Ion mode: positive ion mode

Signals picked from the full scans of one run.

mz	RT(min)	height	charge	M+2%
146.986	14.93	1.2e1	-	-
338.341	14.95	1.1e1	-	-
366.327	14.95	7.5e0	-	-
354.334	14.96	2.5e1	-	-
336.316	14.96	1.9e1	-	-
542.440	14.96	1.5e1	-	-
438.373	14.96	1.5e1	-	-
570.453	14.98	2.9e1	-	-
703.550	14.98	1.0e1	-	-
110.019	14.98	9.1e0	-	-
161.972	14.98	6.7e0	-	-
142.990	15.00	1.6e1	-	-
379.313	15.00	1.2e1	-	-
186.987	15.02	1.4e1	-	-
394.357	15.02	1.1e1	-	-
658.516	15.03	2.8e1	-	-
453.791	15.03	2.4e1	-	-
245.886	15.03	2.3e1	-	-
291.261	15.03	2.1e1	-	-
512.421	15.03	1.9e1	-	-
616.471	15.03	1.7e1	-	-
133.930	15.03	9.1e0	-	-
279.166	15.03	6.1e0	-	-
256.265	15.08	1.1e1	-	-
540.457	15.08	9.1e0	-	-
716.559	15.08	8.1e0	-	-
469.413	15.10	9.7e0	-	-
338.345	15.12	2.1e1	-	-
438.380	15.12	1.3e1	-	-
185.924	15.12	9.1e0	-	-
100.961	15.13	1.7e1	-	-
483.412	15.13	1.3e1	-	-
184.924	15.13	7.1e0	-	-
397.348	15.13	5.1e0	-	-
101.967	15.15	2.5e1	-	-
170.102	15.15	1.6e1	-	-
377.331	15.15	1.3e1	-	-
313.911	15.15	9.6e0	-	-
114.958	15.15	7.1e0	-	-
391.288	15.17	2.3e1	-	-
141.987	15.17	1.9e1	-	-
379.321	15.17	1.1e1	-	-
483.827	15.19	1.5e1	-	-
256.271	15.19	1.0e1	-	-
114.016	15.19	6.1e0	-	-
482.405	15.20	2.3e1	-	-
186.980	15.20	2.1e1	-	-
283.269	15.20	1.8e1	-	-
244.885	15.20	1.4e1	-	-
628.483	15.20	1.1e1	-	-
102.509	15.20	1.1e1	-	-
403.227	15.20	7.1e0	-	-
482.829	15.22	2.3e1	-	-
142.996	15.22	1.5e1	-	-
422.377	15.22	1.3e1	-	-
363.306	15.22	8.1e0	-	-
575.406	15.22	7.1e0	-	-
156.994	15.22	6.7e0	-	-
572.444	15.24	2.6e1	-	-
459.808	15.24	1.5e1	-	-
538.133	15.24	5.5e0	-	-
396.332	15.25	2.5e1	-	-
568.208	15.25	2.1e1	-	-
485.390	15.25	1.5e1	-	-
217.108	15.25	1.3e1	-	-
302.903	15.25	1.0e1	-	-
281.060	15.25	8.1e0	-	-
615.489	15.27	1.5e1	-	-
141.960	15.27	1.4e1	-	-
113.966	15.27	1.4e1	-	-
366.317	15.27	1.2e1	-	-
703.557	15.27	1.1e1	-	-
108.519	15.27	1.0e1	-	-
146.979	15.29	2.9e1	-	-
454.386	15.29	2.0e1	-	-
440.367	15.30	2.9e1	-	-
172.988	15.30	1.8e1	-	-
441.807	15.30	1.1e1	-	-
171.154	15.30	1.0e1	-	-
424.369	15.32	1.9e1	-	-
108.911	15.32	1.8e1	-	-
452.401	15.32	1.7e1	-	-
659.502	15.32	1.2e1	-	-
188.967	15.32	9.6e0	-	-
468.400	15.34	2.1e1	-	-
140.999	15.36	2.5e1	-	-
113.017	15.36	2.4e1	-	-
112.519	15.36	2.2e1	-	-
498.407	15.36	1.6e1	-	-
703.544	15.36	1.3e1	-	-
716.211	15.36	1.1e1	-	-
642.499	15.36	7.1e0	-	-
117.962	15.37	1.8e1	-	-
100.963	15.37	1.6e1	-	-
284.917	15.37	1.4e1	-	-
445.319	15.37	1.1e1	-	-
459.822	15.37	1.1e1	-	-
185.924	15.37	8.1e0	-	-
124.966	15.37	6.1e0	-	-
355.283	15.37	6.1e0	-	-
291.257	15.39	1.8e1	-	-
170.097	15.39	1.5e1	-	-
165.994	15.39	7.1e0	-	-
678.290	15.39	5.1e0	-	-
542.423	15.41	1.6e1	-	-
108.911	15.42	1.8e1	-	-
410.355	15.42	1.4e1	-	-
246.884	15.42	8.1e0	-	-
391.289	15.44	2.7e1	-	-
702.540	15.44	1.7e1	-	-
354.291	15.44	1.6e1	-	-
686.190	15.44	1.1e1	-	-
746.551	15.44	1.0e1	-	-
184.985	15.46	2.9e1	-	-
417.327	15.46	8.1e0	-	-
102.093	15.47	2.3e1	-	-
616.476	15.47	1.4e1	-	-
112.087	15.47	1.0e1	-	-
484.840	15.47	8.1e0	-	-
715.206	15.49	1.2e1	-	-
542.430	15.51	2.0e1	-	-
105.957	15.51	1.6e1	-	-
401.288	15.51	1.5e1	-	-
487.354	15.53	8.1e0	-	-
187.931	15.53	7.1e0	-	-
610.193	15.54	1.4e1	-	-
184.990	15.56	3.1e1	-	-
396.331	15.56	2.6e1	-	-
124.089	15.56	5.1e0	-	-
410.345	15.58	1.8e1	-	-
270.285	15.58	1.3e1	-	-
136.021	15.58	7.1e0	-	-
105.960	15.59	1.7e1	-	-
102.507	15.59	8.1e0	-	-
531.387	15.59	7.1e0	-	-
295.220	15.59	6.1e0	-	-
454.388	15.61	2.0e1	-	-
715.203	15.61	1.4e1	-	-
217.109	15.61	1.4e1	-	-
142.996	15.63	9.1e0	-	-
363.313	15.64	9.1e0	-	-
484.832	15.64	8.1e0	-	-
340.348	15.64	7.1e0	-	-
612.178	15.64	7.1e0	-	-
791.579	15.64	4.4e0	-	-
145.955	15.66	2.1e1	-	-
101.009	15.66	2.0e1	-	-
536.166	15.66	1.9e1	-	-
186.984	15.66	1.8e1	-	-
256.260	15.66	1.1e1	-	-
223.990	15.66	8.1e0	-	-
482.823	15.68	1.9e1	-	-
527.446	15.68	1.3e1	-	-
455.395	15.68	9.1e0	-	-
498.407	15.70	2.0e1	-	-
283.271	15.71	1.6e1	-	-
190.965	15.71	1.2e1	-	-
616.469	15.71	1.1e1	-	-
151.099	15.71	1.0e1	-	-
627.217	15.71	9.0e0	-	-
573.446	15.71	8.1e0	-	-
286.903	15.71	7.1e0	-	-
537.517	15.71	6.1e0	-	-
600.467	15.73	1.9e1	-	-
349.306	15.73	1.0e1	-	-
519.138	15.73	4.1e0	-	-
140.995	15.75	2.9e1	-	-
172.985	15.75	1.7e1	-	-
199.179	15.75	8.1e0	-	-
391.285	15.76	3.0e1	-	-
401.291	15.76	2.0e1	-	-
424.353	15.76	1.7e1	-	-
542.436	15.76	1.6e1	-	-
586.464	15.76	1.2e1	-	-
538.170	15.76	8.1e0	-	-
703.544	15.78	1.1e1	-	-
554.447	15.80	1.2e1	-	-
101.972	15.80	1.0e1	-	-
412.922	15.80	4.1e0	-	-
128.035	15.80	3.0e0	-	-
556.441	15.81	2.0e1	-	-
171.151	15.81	1.5e1	-	-
270.287	15.81	9.1e0	-	-
117.962	15.81	8.8e0	-	-
112.091	15.81	8.1e0	-	-
686.191	15.83	1.6e1	1	-
466.404	15.83	1.5e1	-	-
223.990	15.83	1.2e1	-	-
361.331	15.83	6.1e0	-	-
282.218	15.85	1.3e1	-	-
138.976	15.85	9.1e0	-	-
538.523	15.85	6.1e0	-	-
272.274	15.85	4.1e0	-	-
468.396	15.87	2.8e1	-	-
396.333	15.88	2.9e1	-	-
149.023	15.88	1.8e1	-	-
702.539	15.88	1.3e1	-	-
483.839	15.90	9.1e0	-	-
271.273	15.93	2.0e1	-	-
441.347	15.93	1.4e1	-	-
371.108	15.93	6.7e0	-	-
624.224	15.93	3.0e0	-	-
153.133	15.93	3.0e0	-	-
512.430	15.95	2.1e1	-	-
291.263	15.95	1.4e1	-	-
136.026	15.95	1.0e1	-	-
618.443	15.95	3.2e0	-	-
396.338	15.97	2.9e1	-	-
469.394	15.97	1.2e1	-	-
688.198	15.97	1.0e1	-	-
355.276	15.97	9.1e0	-	-
684.208	15.97	8.6e0	-	-
674.497	15.97	6.1e0	-	-
171.150	15.98	1.8e1	-	-
542.426	15.98	1.4e1	-	-
215.125	15.98	6.1e0	-	-
273.178	16.00	9.2e0	-	-
459.823	16.00	6.1e0	-	-
112.017	16.02	2.7e1	-	-
408.933	16.02	1.5e1	-	-
513.416	16.02	1.1e1	-	-
259.158	16.02	5.1e0	-	-
188.961	16.04	1.7e1	-	-
190.957	16.04	1.0e1	-	-
101.969	16.04	1.0e1	-	-
115.969	16.04	9.1e0	-	-
355.292	16.04	6.1e0	-	-
141.001	16.05	2.0e1	-	-
195.127	16.05	1.4e1	-	-
455.367	16.05	1.0e1	-	-
528.423	16.07	2.7e1	-	-
438.373	16.07	1.9e1	-	-
658.507	16.07	1.3e1	-	-
282.224	16.07	1.0e1	-	-
406.932	16.07	9.1e0	-	-
410.355	16.09	1.6e1	-	-
538.183	16.09	1.2e1	-	-
130.160	16.09	5.1e0	-	-
171.153	16.10	1.8e1	-	-
142.098	16.10	9.9e0	-	-
366.313	16.10	9.1e0	-	-
101.013	16.10	6.1e0	-	-
482.402	16.12	2.4e1	-	-
468.386	16.12	2.2e1	-	-
379.308	16.12	1.4e1	-	-
226.179	16.12	1.3e1	-	-
396.332	16.14	3.0e1	-	-
424.368	16.14	1.9e1	-	-
659.510	16.14	9.1e0	-	-
537.175	16.14	7.1e0	-	-
113.020	16.14	7.1e0	-	-
122.096	16.14	5.1e0	-	-
573.439	16.15	8.1e0	-	-
467.364	16.15	6.1e0	-	-
115.963	16.15	5.1e0	-	-
542.436	16.17	1.2e1	-	-
170.098	16.19	1.7e1	-	-
494.816	16.19	7.1e0	-	-
513.428	16.19	7.1e0	-	-
331.208	16.19	6.1e0	-	-
716.207	16.19	5.1e0	-	-
243.887	16.21	2.7e1	-	-
335.283	16.22	2.5e1	-	-
371.101	16.22	1.6e1	-	-
188.960	16.24	2.1e1	-	-
195.127	16.24	1.6e1	-	-
612.186	16.24	1.0e1	-	-
571.459	16.24	7.1e0	-	-
121.970	16.24	3.0e0	-	-
570.467	16.26	2.4e1	-	-
611.182	16.26	1.3e1	-	-
151.100	16.26	8.1e0	-	-
512.417	16.27	1.7e1	-	-
139.991	16.27	9.1e0	-	-
237.178	16.27	8.1e0	-	-
270.284	16.27	8.1e0	-	-
363.311	16.27	6.1e0	-	-
500.856	16.27	3.0e0	-	-
190.959	16.29	2.0e1	-	-
170.105	16.31	1.3e1	-	-
140.993	16.31	8.1e0	-	-
101.510	16.31	8.1e0	-	-
236.174	16.31	4.1e0	-	-
670.565	16.31	3.0e0	-	-
142.096	16.32	9.1e0	-	-
570.459	16.34	1.6e1	-	-
195.124	16.36	2.6e1	-	-
526.429	16.36	1.9e1	-	-
438.379	16.36	1.5e1	-	-
469.398	16.38	6.1e0	-	-
297.243	16.38	5.4e0	-	-
357.259	16.39	1.1e1	-	-
145.955	16.39	1.0e1	-	-
659.528	16.39	7.1e0	-	-
408.361	16.39	6.1e0	-	-
188.962	16.41	1.7e1	-	-
112.015	16.41	1.6e1	-	-
184.988	16.41	1.2e1	-	-
136.023	16.41	1.0e1	-	-
138.977	16.41	5.1e0	-	-
262.184	16.41	4.1e0	-	-
327.259	16.41	3.0e0	-	-
195.126	16.43	2.2e1	-	-
291.250	16.43	1.4e1	-	-
700.569	16.43	1.2e1	-	-
468.392	16.44	1.9e1	-	-
251.187	16.44	1.5e1	-	-
485.391	16.46	1.1e1	-	-
542.431	16.46	9.1e0	-	-
496.426	16.46	8.1e0	-	-
685.209	16.46	6.1e0	-	-
494.831	16.48	6.1e0	-	-
519.292	16.48	2.0e0	-	-
422.380	16.49	5.1e0	-	-
291.805	16.49	5.1e0	-	-
570.455	16.51	1.9e1	-	-
536.163	16.51	1.0e1	-	-
184.985	16.51	8.3e0	-	-
282.225	16.51	4.1e0	-	-
427.378	16.51	4.1e0	-	-
438.375	16.53	1.5e1	-	-
171.150	16.53	1.2e1	-	-
251.194	16.53	1.0e1	-	-
569.485	16.53	7.1e0	-	-
151.102	16.53	6.1e0	-	-
640.227	16.55	2.6e1	-	-
150.934	16.55	7.1e0	-	-
291.256	16.56	7.2e0	-	-
401.297	16.56	7.1e0	-	-
112.516	16.56	2.0e0	-	-
526.440	16.58	1.6e1	-	-
686.202	16.58	3.0e0	-	-
142.102	16.60	1.0e1	-	-
145.989	16.61	1.4e1	-	-
122.101	16.61	6.1e0	-	-
113.105	16.61	2.0e0	-	-
167.037	16.63	1.1e1	-	-
414.268	16.63	3.0e0	-	-
188.961	16.65	1.2e1	-	-
111.518	16.65	2.0e0	-	-
251.187	16.66	5.2e0	-	-
111.018	16.72	9.1e0	-	-
441.359	16.72	8.1e0	-	-
136.026	16.72	6.1e0	-	-
148.936	16.72	5.1e0	-	-
235.960	16.72	2.0e0	-	-
121.968	16.73	4.1e0	-	-
101.965	16.73	4.1e0	-	-
396.331	16.75	1.3e1	-	-
291.258	16.75	1.0e1	-	-
170.102	16.75	8.1e0	-	-
659.517	16.75	5.9e0	-	-
102.094	16.77	2.0e1	-	-
410.355	16.77	6.1e0	-	-
273.168	16.78	5.1e0	-	-
519.301	16.82	6.1e0	-	-
121.965	16.82	2.0e0	-	-
484.398	16.83	2.1e1	-	-
111.023	16.83	8.1e0	-	-
570.465	16.85	1.2e1	-	-
103.135	16.87	8.1e0	-	-
615.488	16.87	6.1e0	-	-
397.324	16.87	6.1e0	-	-
372.276	16.87	6.1e0	-	-
519.161	16.87	5.1e0	-	-
674.608	16.89	2.0e0	-	-
124.090	16.90	5.7e0	-	-
429.327	16.90	3.0e0	-	-
211.174	16.95	2.0e1	-	-
175.156	16.95	1.2e1	-	-
498.410	16.95	4.1e0	-	-
512.414	16.97	9.1e0	-	-
649.666	16.97	6.1e0	-	-
122.098	16.97	6.1e0	-	-
198.187	16.97	5.1e0	-	-
312.333	16.99	2.8e1	-	-
191.141	16.99	1.4e1	-	-
182.196	17.02	7.1e0	-	-
273.168	17.02	6.1e0	-	-
424.366	17.04	1.5e1	-	-
251.184	17.04	7.1e0	-	-
444.262	17.04	4.1e0	-	-
121.102	17.04	2.0e0	-	-
102.090	17.09	2.4e1	-	-
440.363	17.09	2.3e1	-	-
102.095	17.12	2.0e1	-	-
100.508	17.12	3.0e0	-	-
100.110	17.12	2.0e0	-	-
572.443	17.14	7.1e0	-	-
232.020	17.14	3.0e0	-	-
380.337	17.16	1.5e1	-	-
614.495	17.16	1.1e1	-	-
441.364	17.16	6.1e0	-	-
397.345	17.17	5.1e0	-	-
188.958	17.19	2.0e1	-	-
243.891	17.19	8.1e0	-	-
101.964	17.19	4.1e0	-	-
468.389	17.21	1.8e1	-	-
291.814	17.21	5.1e0	-	-
179.063	17.21	3.0e0	-	-
